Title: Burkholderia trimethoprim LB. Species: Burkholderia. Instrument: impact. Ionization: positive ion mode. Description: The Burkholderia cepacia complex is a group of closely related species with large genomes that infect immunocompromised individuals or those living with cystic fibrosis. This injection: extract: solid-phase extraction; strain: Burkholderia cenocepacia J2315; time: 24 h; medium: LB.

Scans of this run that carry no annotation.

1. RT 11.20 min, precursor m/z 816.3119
- Abundant, 25-100%: 429.133; 816.310; 263.140; 330.065; 360.192
- Less abundant, 5-25%: 430.137; 361.195; 358.061; 431.130; 264.143; 457.130; 331.067; 70.064
- Low abundance, 0-5%: 332.063; 195.114; 126.055

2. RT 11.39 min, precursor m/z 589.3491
- Abundant, 25-100%: 207.114; 121.065; 138.092; 452.265; 70.028
- Less abundant, 5-25%: 589.347; 453.269; 208.117; 139.095; 122.068; 84.044

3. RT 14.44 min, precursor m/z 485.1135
- Abundant, 25-100%: 485.114

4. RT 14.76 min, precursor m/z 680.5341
- Abundant, 25-100%: 353.267; 350.259
- Less abundant, 5-25%: 515.395; 350.761; 354.271; 515.897; 231.144
- Low abundance, 0-5%: 351.261; 516.398

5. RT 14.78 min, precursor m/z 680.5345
- Abundant, 25-100%: 353.267; 350.259
- Less abundant, 5-25%: 515.395; 354.271; 350.760; 515.896; 231.144
- Low abundance, 0-5%: 516.398; 351.262

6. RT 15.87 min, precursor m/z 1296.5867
- Abundant, 25-100%: 659.286; 1296.589; 660.290
- Less abundant, 5-25%: 977.936; 977.434; 978.436; 661.289
- Low abundance, 0-5%: 978.936; 637.305; 1294.103; 975.455

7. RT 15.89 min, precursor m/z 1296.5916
- Abundant, 25-100%: 659.286; 1296.586; 660.289
- Less abundant, 5-25%: 977.935; 977.434; 978.436; 661.290; 978.942
- Low abundance, 0-5%: 637.307; 659.782

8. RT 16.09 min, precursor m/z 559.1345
- Abundant, 25-100%: 559.130
- Less abundant, 5-25%: 378.288; 112.028; 223.050
- Low abundance, 0-5%: 378.789

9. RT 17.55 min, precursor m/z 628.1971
- Abundant, 25-100%: 371.103; 223.065; 355.070; 281.053; 73.047; 267.001; 285.011; 372.103
- Less abundant, 5-25%: 299.062; 225.045; 445.119; 207.034; 373.103; 297.084; 356.072; 224.066; 341.019; 149.047; 357.071; 359.030; 268.002; 446.122; 282.051; 300.063; 147.067

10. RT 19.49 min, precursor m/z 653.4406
- Abundant, 25-100%: 119.087
- Less abundant, 5-25%: 653.441; 120.090
- Low abundance, 0-5%: 133.066; 91.055

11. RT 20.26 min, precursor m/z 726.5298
- Abundant, 25-100%: 119.087; 726.532
- Less abundant, 5-25%: 681.475; 120.091; 129.056; 111.045
- Low abundance, 0-5%: 135.083

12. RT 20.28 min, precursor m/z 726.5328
- Abundant, 25-100%: 119.087; 726.531
- Less abundant, 5-25%: 681.473; 120.090; 135.083; 111.045
- Low abundance, 0-5%: 129.056

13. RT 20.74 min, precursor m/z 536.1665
- Abundant, 25-100%: 281.054; 299.064; 147.067; 149.046; 73.046; 503.110; 282.054
- Less abundant, 5-25%: 300.065; 519.140; 221.087; 326.968; 536.168; 283.051; 344.979; 504.109; 207.034; 225.046; 301.063; 148.068; 520.142; 415.038; 167.057; 505.108; 239.098; 341.021; 150.047; 223.066
- Low abundance, 0-5%: 521.137

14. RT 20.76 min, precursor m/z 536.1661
- Abundant, 25-100%: 281.053; 299.064; 147.067; 149.046; 503.109; 73.046; 282.055
- Less abundant, 5-25%: 519.141; 536.166; 326.968; 300.065; 504.110; 221.087; 283.051; 344.979; 415.040; 520.142; 505.108; 207.034; 225.045; 341.021; 223.066; 301.062; 148.068; 239.098; 167.058; 265.023
- Low abundance, 0-5%: 150.047

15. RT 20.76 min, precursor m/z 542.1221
- Abundant, 25-100%: 542.123
- Less abundant, 5-25%: 283.053; 507.106
- Low abundance, 0-5%: 149.046

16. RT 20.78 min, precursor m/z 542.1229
- Abundant, 25-100%: 542.124
- Less abundant, 5-25%: 301.063; 283.052; 149.047; 507.107; 285.051
- Low abundance, 0-5%: 147.067; 151.044

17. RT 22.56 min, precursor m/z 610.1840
- Abundant, 25-100%: 355.072; 73.046; 610.185; 221.086; 267.001; 147.067; 285.012; 281.053; 299.064; 149.046; 356.072; 239.096
- Less abundant, 5-25%: 400.985; 357.070; 222.087; 268.002; 282.054; 418.997; 286.012; 268.997; 283.050; 300.064; 207.034; 225.045; 74.047; 344.979; 326.967; 167.057

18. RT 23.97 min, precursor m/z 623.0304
- Abundant, 25-100%: 623.031; 540.007; 477.990; 393.969; 475.993
